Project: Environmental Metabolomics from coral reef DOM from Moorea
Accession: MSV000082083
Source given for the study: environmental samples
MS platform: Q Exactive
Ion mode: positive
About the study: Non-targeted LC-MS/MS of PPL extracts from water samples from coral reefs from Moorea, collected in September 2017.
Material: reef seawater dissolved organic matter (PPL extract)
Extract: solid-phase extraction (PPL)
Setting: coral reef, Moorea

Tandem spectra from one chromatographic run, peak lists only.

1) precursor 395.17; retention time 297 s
107.0854 (318), 109.0647 (371)
119.0852 (325), 123.0804 (321)
145.1017 (293), 157.1015 (333)
173.0961 (421), 183.1167 (324)
199.1118 (373), 215.1075 (307)
225.1279 (370), 227.1079 (294)
229.1222 (390), 241.1230 (342)
243.1375 (374), 253.1231 (335)
257.1541 (321), 267.1379 (375)
271.1329 (402), 285.1132 (351)
285.1484 (492), 295.1328 (324)
299.1277 (296), 303.1231 (321)
313.1064 (296), 313.1432 (689)
317.1391 (295), 331.1177 (338)
331.1548 (812), 341.1383 (416)
349.1275 (302), 359.1491 (804)
377.1155 (420), 377.1629 (897)
378.1582 (397), 395.1709 (1000)

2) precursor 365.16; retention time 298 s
93.0703 (202), 143.0857 (215)
145.1012 (232), 157.1014 (305)
169.1010 (217), 171.1170 (291)
173.0963 (277), 185.0965 (330)
185.1324 (228), 187.1120 (251)
189.0910 (218), 197.1328 (208)
199.1121 (236), 201.0916 (202)
203.1065 (389), 213.0916 (254)
213.1276 (348), 227.1072 (309)
227.1430 (256), 231.1378 (234)
241.1223 (329), 255.1389 (375)
259.1325 (252), 273.1137 (264)
273.1465 (272), 283.1330 (349)
287.1288 (217), 301.1073 (239)
301.1439 (655), 319.1174 (254)
319.1555 (367), 329.1387 (509)
329.1758 (224), 347.1129 (247)
347.1506 (767), 365.1611 (1000)

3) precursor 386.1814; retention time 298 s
187.1119 (135), 189.0910 (127)
199.1118 (118), 203.1068 (135)
217.1219 (135), 227.1067 (159)
229.1225 (112), 231.1013 (135)
231.1377 (140), 241.1225 (162)
243.1373 (136), 245.1168 (186)
259.1338 (325), 261.1494 (124)
263.1270 (144), 273.1132 (166)
277.1440 (220), 287.1285 (399)
287.1640 (118), 291.1233 (202)
305.1029 (137), 305.1390 (729)
305.1746 (125), 309.1336 (138)
315.1234 (234), 315.1597 (144)
319.1194 (126), 323.1132 (134)
323.1499 (410), 333.1341 (567)
333.1702 (219), 337.1301 (112)
351.1069 (158), 351.1453 (1000)
351.1817 (187), 369.1550 (519)

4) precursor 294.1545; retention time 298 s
87.0442 (1000), 105.0547 (402)
131.0704 (14), 150.0916 (10)
155.0704 (370), 173.0810 (368)
191.0915 (264), 241.1067 (13)
258.1127 (11), 259.1174 (59)
276.1230 (26), 276.2320 (36)
277.1275 (23)

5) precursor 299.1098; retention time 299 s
93.0699 (13), 107.0855 (17)
109.0648 (14), 119.0856 (14)
121.0647 (12), 123.0808 (14)
127.0367 (40), 133.1014 (13)
135.0804 (15), 147.0804 (12)
147.1169 (12), 151.0755 (24)
161.0958 (14), 163.0751 (13)
165.0910 (14), 175.0762 (15)
175.1116 (16), 179.0705 (22)
189.0906 (13), 193.1230 (13)
195.0629 (205), 207.1012 (14)
213.0735 (363), 217.1222 (19)
221.0815 (14), 221.1174 (15)
235.0955 (12), 235.1323 (30)
239.0000 (38), 239.1267 (14)
253.0163 (19), 263.1276 (17)
281.0106 (92), 281.1350 (15)
282.1404 (12), 299.1098 (1000)

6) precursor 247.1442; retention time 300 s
105.0699 (13), 119.0857 (11)
131.0852 (17), 133.1011 (17)
145.1009 (17), 146.0964 (18)
148.0757 (11), 148.1121 (31)
157.1011 (17), 159.0807 (11)
159.1168 (35), 160.0762 (17)
160.1120 (17), 173.0833 (22)
173.0963 (12), 174.0916 (141)
174.1278 (104), 176.1073 (36)
176.1437 (18), 184.1122 (30)
187.1124 (26), 188.1071 (31)
200.0946 (37), 201.0761 (24)
201.1245 (13), 202.0852 (23)
202.1228 (1000), 204.1385 (22)
212.1071 (89), 214.1102 (20)
215.1183 (15), 218.1050 (31)
219.1527 (12), 229.1367 (36)
230.1178 (304), 247.1447 (661)

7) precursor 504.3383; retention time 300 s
79.0545 (14), 81.0701 (128)
83.0856 (22), 85.0650 (19)
87.0442 (162), 89.0598 (1000)
99.0440 (20), 99.0805 (418)
103.0753 (13), 107.0704 (58)
113.0963 (19), 117.0911 (11)
125.0961 (13), 131.0705 (35)
133.0860 (538), 141.0908 (12)
143.1068 (84), 173.1181 (14)
175.0974 (21), 177.1123 (187)
187.1330 (184), 195.1224 (15)
205.1436 (27), 221.1388 (21)
231.1589 (12), 239.1486 (17)
283.1751 (136), 337.2216 (11)
381.2472 (13), 399.2600 (16)
423.1639 (11), 447.3463 (33)
448.3504 (14), 451.1564 (11)
469.2994 (31), 487.3115 (309)

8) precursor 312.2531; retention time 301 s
98.0963 (15), 107.0854 (15)
109.0652 (17), 109.1013 (23)
112.1122 (30), 124.0759 (37)
125.0594 (14), 125.0837 (31)
126.0915 (44), 133.1013 (16)
138.1278 (43), 142.1229 (31)
150.1280 (24), 151.1113 (14)
159.1172 (15), 161.0965 (15)
168.1385 (196), 186.1490 (1000)
203.1069 (16), 231.1020 (28)
231.1380 (25), 248.1297 (21)
249.1117 (42), 259.0969 (15)
259.1332 (26), 266.1393 (21)
276.1262 (20), 276.2321 (529)
277.1065 (50), 277.1430 (43)
277.2153 (14), 294.1338 (61)
294.2426 (502), 295.1169 (58)
295.1534 (43), 312.2523 (227)

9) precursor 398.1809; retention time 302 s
99.0441 (106), 109.0649 (105)
157.1016 (106), 187.1118 (105)
211.1125 (118), 215.1069 (137)
225.1281 (109), 227.1074 (115)
229.1222 (169), 243.1015 (121)
243.1389 (148), 253.1221 (113)
255.1374 (128), 257.1169 (179)
271.1327 (265), 273.1483 (145)
275.1279 (164), 285.1121 (107)
289.1432 (258), 299.1275 (362)
299.1636 (175), 301.1433 (107)
303.1223 (179), 317.1383 (565)
317.1747 (182), 321.1334 (167)
327.1225 (184), 327.1593 (114)
335.1491 (391), 345.1331 (549)
345.1703 (244), 363.1066 (107)
363.1440 (1000), 363.1817 (265)
381.1542 (642), 398.1820 (174)

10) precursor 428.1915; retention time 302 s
97.0650 (205), 115.0753 (251)
125.0598 (440), 129.0912 (395)
157.0862 (477), 215.1067 (175)
241.1222 (219), 243.1382 (163)
255.1387 (161), 269.1173 (192)
273.1126 (172), 283.1327 (265)
285.1485 (164), 287.1275 (218)
301.1069 (180), 301.1432 (344)
311.1271 (245), 315.1223 (265)
319.1180 (195), 329.1382 (547)
329.1749 (190), 333.1335 (299)
347.1125 (192), 347.1487 (724)
351.1440 (263), 357.1324 (303)
357.1706 (198), 361.1279 (171)
365.1223 (198), 365.1599 (479)
375.1440 (804), 375.1818 (266)
379.1394 (168), 393.1153 (254)
393.1555 (1000), 411.1688 (495)

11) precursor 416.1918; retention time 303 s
160.1117 (211), 173.0959 (207)
177.0912 (205), 187.1123 (212)
189.0909 (204), 215.1072 (235)
217.1225 (237), 219.1021 (206)
229.1231 (295), 233.1168 (250)
257.1180 (285), 261.1122 (229)
271.1336 (296), 275.1284 (323)
285.1131 (227), 289.1441 (350)
293.1388 (225), 299.1281 (296)
303.1236 (272), 307.1546 (252)
317.1387 (611), 321.1342 (300)
335.1123 (372), 335.1497 (800)
345.1339 (520), 345.1713 (231)
349.1294 (237), 353.1230 (243)
353.1606 (512), 363.1448 (870)
363.1819 (247), 367.1401 (281)
381.1169 (353), 381.1556 (1000)
399.1670 (342), 416.1931 (216)

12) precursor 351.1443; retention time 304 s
105.0699 (206), 107.0856 (224)
131.0854 (207), 133.1011 (199)
135.0802 (219), 145.1014 (223)
147.0804 (218), 157.1012 (351)
159.0806 (201), 161.0962 (276)
171.1170 (278), 173.0962 (257)
175.1120 (206), 185.0965 (200)
185.1325 (199), 187.1120 (231)
199.1116 (257), 203.1067 (197)
213.1275 (261), 217.1224 (223)
227.1067 (257), 227.1434 (202)
241.1228 (318), 245.1165 (318)
259.1317 (325), 269.1178 (287)
269.1520 (248), 273.1109 (225)
287.1285 (537), 287.1645 (203)
305.1393 (454), 315.1226 (379)
315.1594 (366), 333.1349 (632)
333.1714 (373), 351.1431 (1000)

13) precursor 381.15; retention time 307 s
107.0857 (283), 109.0649 (278)
119.0855 (294), 123.0805 (317)
145.1014 (282), 157.1011 (278)
159.0809 (292), 171.1168 (343)
173.0962 (286), 183.1170 (274)
189.0912 (292), 199.1121 (277)
203.1067 (290), 213.1277 (314)
215.1071 (409), 225.1274 (308)
229.1225 (458), 239.1064 (281)
243.1387 (429), 253.1230 (288)
257.1171 (436), 257.1541 (296)
271.1332 (500), 275.1280 (320)
289.1432 (352), 299.1277 (590)
299.1639 (383), 317.1387 (854)
317.1753 (322), 327.1591 (309)
335.1494 (417), 345.1333 (645)
345.1703 (446), 363.1447 (806)
363.1831 (341), 381.1536 (1000)

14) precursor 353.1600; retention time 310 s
107.0857 (231), 109.0648 (232)
119.0852 (252), 133.1013 (249)
145.1012 (309), 157.1010 (354)
159.0807 (244), 159.1168 (338)
161.0961 (263), 171.1171 (281)
173.0962 (311), 185.1320 (294)
187.1119 (333), 201.0915 (249)
201.1277 (231), 203.1069 (254)
211.1128 (228), 215.1070 (316)
225.1286 (226), 229.0870 (232)
229.1223 (406), 243.1378 (546)
247.1329 (318), 257.1171 (258)
261.1475 (275), 271.1330 (725)
275.1281 (361), 289.1081 (267)
289.1433 (725), 299.1275 (276)
307.1539 (338), 317.1384 (843)
335.1111 (252), 335.1493 (1000)
336.1469 (229), 353.1580 (762)

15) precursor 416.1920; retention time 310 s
89.0598 (276), 135.0807 (186)
159.0807 (196), 215.1076 (206)
219.1019 (181), 229.1230 (240)
231.1013 (195), 245.1180 (179)
247.1332 (184), 257.1175 (253)
259.1328 (198), 271.1328 (316)
275.1280 (335), 285.1117 (191)
289.1070 (229), 289.1434 (429)
293.1381 (189), 299.1278 (234)
303.1226 (344), 307.1543 (179)
317.1385 (659), 321.1333 (318)
335.1115 (268), 335.1489 (764)
339.1443 (244), 345.1333 (373)
345.1702 (225), 349.1294 (220)
353.1221 (235), 353.1594 (440)
363.1438 (950), 363.1816 (306)
367.1398 (329), 381.1159 (280)
381.1546 (1000), 399.1677 (317)

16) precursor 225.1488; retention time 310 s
79.0543 (14), 81.0701 (48)
83.0494 (19), 83.0857 (18)
85.0285 (1000), 93.0699 (28)
95.0855 (55), 99.0441 (189)
105.0699 (29), 107.0855 (143)
109.0648 (65), 109.1013 (39)
119.0856 (34), 121.1012 (99)
123.0805 (116), 123.1168 (607)
125.0597 (14), 125.0961 (74)
133.1011 (23), 137.0961 (40)
139.1118 (57), 147.0805 (16)
147.1169 (31), 149.0962 (85)
151.0754 (105), 161.0962 (27)
161.1327 (16), 165.0912 (37)
165.1275 (42), 167.1067 (122)
179.1066 (42), 183.1380 (85)
189.1272 (30), 207.1017 (37)
207.1381 (868), 225.1485 (250)

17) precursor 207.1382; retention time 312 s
81.0701 (46), 85.0286 (1000)
91.0544 (44), 93.0699 (44)
95.0491 (26), 95.0855 (48)
105.0699 (77), 107.0856 (52)
109.0647 (32), 109.1014 (34)
117.0700 (31), 119.0856 (113)
121.1014 (48), 123.0806 (54)
123.1169 (422), 131.0853 (33)
131.1067 (43), 133.0647 (32)
133.1011 (93), 137.0963 (26)
143.0856 (37), 145.1015 (33)
147.0805 (105), 147.1169 (81)
149.0963 (104), 151.0755 (71)
161.0599 (48), 161.0961 (137)
161.1326 (58), 165.0910 (44)
165.1283 (27), 179.0706 (27)
189.0541 (47), 189.0901 (76)
189.1272 (218), 207.1386 (446)

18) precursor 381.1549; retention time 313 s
109.0652 (269), 119.0854 (275)
133.1011 (281), 145.1013 (302)
157.1013 (385), 159.1169 (280)
171.1167 (324), 173.0963 (267)
175.1122 (305), 185.0965 (280)
189.0907 (269), 201.0916 (290)
203.1072 (266), 211.1117 (295)
215.1071 (332), 217.1234 (268)
225.1286 (271), 227.1431 (277)
229.1229 (407), 243.1382 (403)
257.1172 (442), 257.1550 (266)
271.1330 (587), 275.1276 (264)
289.1440 (329), 299.1276 (542)
299.1640 (464), 303.1241 (291)
317.1388 (771), 327.1593 (305)
335.1504 (387), 345.1334 (507)
345.1713 (410), 363.1452 (720)
363.1831 (405), 381.1548 (1000)

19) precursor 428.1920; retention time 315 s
99.0441 (193), 173.0966 (152)
215.1067 (152), 227.1070 (153)
245.1172 (155), 255.1381 (167)
259.1334 (165), 269.1172 (173)
271.1333 (149), 273.1132 (147)
283.1327 (219), 287.1282 (249)
301.1434 (376), 305.1385 (192)
311.1276 (217), 315.1229 (235)
319.1179 (154), 319.1542 (255)
329.1383 (494), 329.1740 (186)
333.1332 (316), 347.1122 (154)
347.1488 (735), 351.1442 (210)
357.1333 (347), 357.1710 (211)
361.1284 (175), 365.1218 (150)
365.1600 (387), 375.1440 (711)
375.1819 (265), 379.1388 (165)
393.1158 (159), 393.1546 (1000)
393.1936 (166), 411.1667 (431)

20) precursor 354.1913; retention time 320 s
133.1012 (59), 145.1013 (55)
159.0807 (55), 171.1168 (42)
173.0962 (132), 175.1120 (135)
177.0912 (46), 187.1120 (56)
199.1121 (49), 201.0913 (49)
213.1277 (80), 215.1073 (48)
217.1218 (44), 219.1017 (57)
223.1128 (42), 227.1436 (50)
231.1386 (74), 241.1226 (76)
255.1381 (183), 257.1537 (99)
259.1329 (152), 273.1125 (64)
273.1483 (163), 275.1640 (209)
277.1433 (62), 283.1327 (115)
291.1230 (74), 291.1586 (98)
301.1429 (273), 319.1173 (94)
319.1540 (324), 336.1464 (64)
336.1824 (42), 337.1286 (105)
337.1646 (1000), 354.1947 (178)

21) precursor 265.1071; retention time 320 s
93.0701 (79), 105.0699 (79)
107.0855 (94), 109.0647 (93)
119.0857 (123), 131.0858 (90)
133.1011 (93), 135.0806 (92)
143.0495 (83), 145.1012 (163)
149.0235 (1000), 149.0960 (71)
157.1016 (70), 159.0809 (120)
159.1169 (142), 161.0598 (96)
161.0963 (85), 163.0751 (92)
173.0964 (116), 173.1331 (85)
177.0907 (75), 187.0753 (76)
187.1119 (125), 191.1068 (108)
201.0911 (89), 201.1278 (140)
205.0861 (83), 205.1219 (280)
207.0654 (306), 219.1009 (136)
219.1374 (142), 229.1224 (116)
247.0602 (74), 247.0960 (188)
247.1334 (235), 265.1067 (336)

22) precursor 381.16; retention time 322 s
109.0648 (463), 119.0858 (416)
135.0806 (379), 145.1013 (443)
157.1012 (519), 159.0807 (378)
159.1169 (433), 161.0962 (375)
171.1168 (452), 173.0961 (548)
183.1170 (379), 187.1116 (420)
199.1112 (414), 201.1276 (423)
203.1064 (396), 215.1066 (472)
225.1284 (380), 229.1225 (627)
243.1379 (568), 253.1228 (447)
257.1172 (600), 257.1541 (415)
271.1331 (755), 275.1278 (428)
289.1436 (556), 299.1276 (746)
299.1638 (620), 303.1223 (497)
317.1385 (966), 317.1751 (514)
327.1591 (504), 335.1495 (576)
345.1333 (780), 345.1704 (675)
363.1407 (1000), 363.1870 (532)

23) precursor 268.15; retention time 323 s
95.0492 (21), 95.0857 (18)
105.0699 (22), 107.0856 (27)
119.0858 (32), 121.1012 (19)
133.0648 (24), 133.1013 (27)
135.1169 (29), 145.1012 (26)
147.0806 (17), 147.1170 (46)
159.1169 (46), 161.1322 (36)
162.0902 (36), 163.1120 (22)
176.1071 (26), 184.1055 (28)
187.1119 (79), 189.1279 (85)
190.0865 (25), 190.1228 (1000)
204.1384 (294), 205.1221 (50)
206.1542 (18), 208.0981 (22)
208.1332 (37), 215.1069 (27)
222.1492 (66), 232.1361 (38)
233.1170 (56), 236.0919 (23)
236.1278 (39), 250.1154 (33)
250.1438 (955), 251.1279 (72)

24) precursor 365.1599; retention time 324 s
105.0699 (278), 109.0647 (220)
119.0858 (254), 133.1013 (225)
135.0805 (227), 145.1014 (285)
157.1014 (346), 159.1167 (235)
171.1168 (384), 173.0963 (323)
185.0964 (243), 185.1329 (240)
187.1121 (262), 199.1119 (340)
203.1065 (227), 213.1275 (355)
215.1070 (228), 227.1075 (286)
231.1375 (234), 241.1219 (331)
255.1383 (445), 257.1522 (234)
259.1317 (306), 273.1486 (404)
283.1331 (390), 283.1689 (229)
287.1287 (286), 301.1437 (852)
305.1396 (247), 307.1503 (228)
319.1544 (563), 329.1385 (596)
329.1747 (314), 347.1492 (726)
347.1853 (513), 365.1579 (1000)

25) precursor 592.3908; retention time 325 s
79.0544 (12), 81.0701 (124)
83.0857 (29), 85.0651 (12)
87.0442 (177), 89.0598 (1000)
99.0441 (13), 99.0805 (243)
103.0754 (19), 107.0703 (33)
113.0961 (28), 131.0704 (43)
133.0860 (862), 141.0910 (14)
143.1068 (198), 151.0966 (39)
175.0967 (18), 177.1123 (203)
187.1330 (118), 195.1227 (55)
221.1386 (24), 231.1594 (75)
239.1492 (44), 275.1857 (27)
283.1751 (17), 293.1956 (21)
337.2219 (30), 381.2485 (21)
425.2763 (11), 447.3468 (31)
469.3009 (11), 531.3376 (11)
575.3641 (96)

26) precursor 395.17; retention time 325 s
83.0493 (322), 105.0700 (317)
107.0856 (344), 109.0647 (333)
119.0859 (348), 135.0806 (350)
157.1013 (422), 159.0805 (310)
171.1167 (388), 173.0961 (350)
183.1168 (306), 187.1114 (330)
189.0911 (338), 211.1125 (394)
215.1073 (397), 225.1286 (389)
229.1229 (377), 231.1016 (384)
243.1378 (457), 257.1175 (423)
257.1540 (365), 267.1378 (355)
271.1331 (483), 285.1484 (514)
289.1438 (387), 299.1274 (420)
303.1601 (318), 313.1432 (735)
317.1389 (460), 331.1543 (1000)
341.1386 (338), 349.1280 (313)
349.1650 (491), 359.1490 (795)
377.1586 (923), 395.1689 (960)

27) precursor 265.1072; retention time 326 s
93.0699 (27), 95.0492 (25)
105.0701 (33), 107.0856 (32)
109.0648 (32), 119.0857 (40)
121.1012 (26), 123.0806 (24)
131.0856 (35), 133.1016 (34)
135.0806 (35), 145.1017 (45)
147.0810 (27), 149.0235 (1000)
149.0963 (27), 159.0805 (34)
159.1169 (49), 161.0599 (49)
161.0963 (36), 173.0964 (40)
173.1328 (31), 177.0910 (36)
187.1119 (40), 189.0553 (33)
191.1064 (34), 201.0909 (33)
201.1275 (47), 205.0864 (34)
205.1225 (48), 207.0654 (420)
219.1015 (39), 219.1379 (59)
229.1224 (39), 247.0940 (26)
247.1327 (86), 265.1071 (215)

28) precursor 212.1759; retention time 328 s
93.0700 (12), 109.1012 (13)
110.0965 (20), 152.1435 (470)
170.1540 (1000), 194.1665 (13)
212.1758 (748)

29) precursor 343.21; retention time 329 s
81.0701 (373), 93.0700 (636)
95.0854 (441), 105.0701 (448)
107.0857 (871), 109.0649 (622)
109.1013 (396), 119.0856 (589)
121.1011 (534), 133.1014 (462)
135.0806 (586), 139.0754 (587)
145.1011 (420), 149.0962 (675)
159.1170 (637), 161.0966 (491)
165.0911 (523), 177.0904 (374)
179.1066 (947), 187.1121 (662)
191.1072 (483), 195.1376 (398)
203.1430 (399), 205.1227 (1000)
217.1585 (521), 219.1014 (370)
221.1537 (671), 233.1174 (701)
243.1740 (474), 245.1539 (473)
251.1271 (595), 261.1851 (681)
263.1655 (440), 271.1695 (475)
289.1798 (838), 307.1902 (620)

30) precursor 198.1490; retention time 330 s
83.0857 (12), 95.0494 (7)
108.0807 (7), 109.1013 (42)
110.0965 (56), 111.1170 (8)
136.0217 (38), 137.0837 (9)
137.0962 (23), 138.0913 (30)
151.0089 (12), 152.1435 (211)
170.1541 (26), 179.9938 (38)
180.1384 (649), 198.1489 (1000)
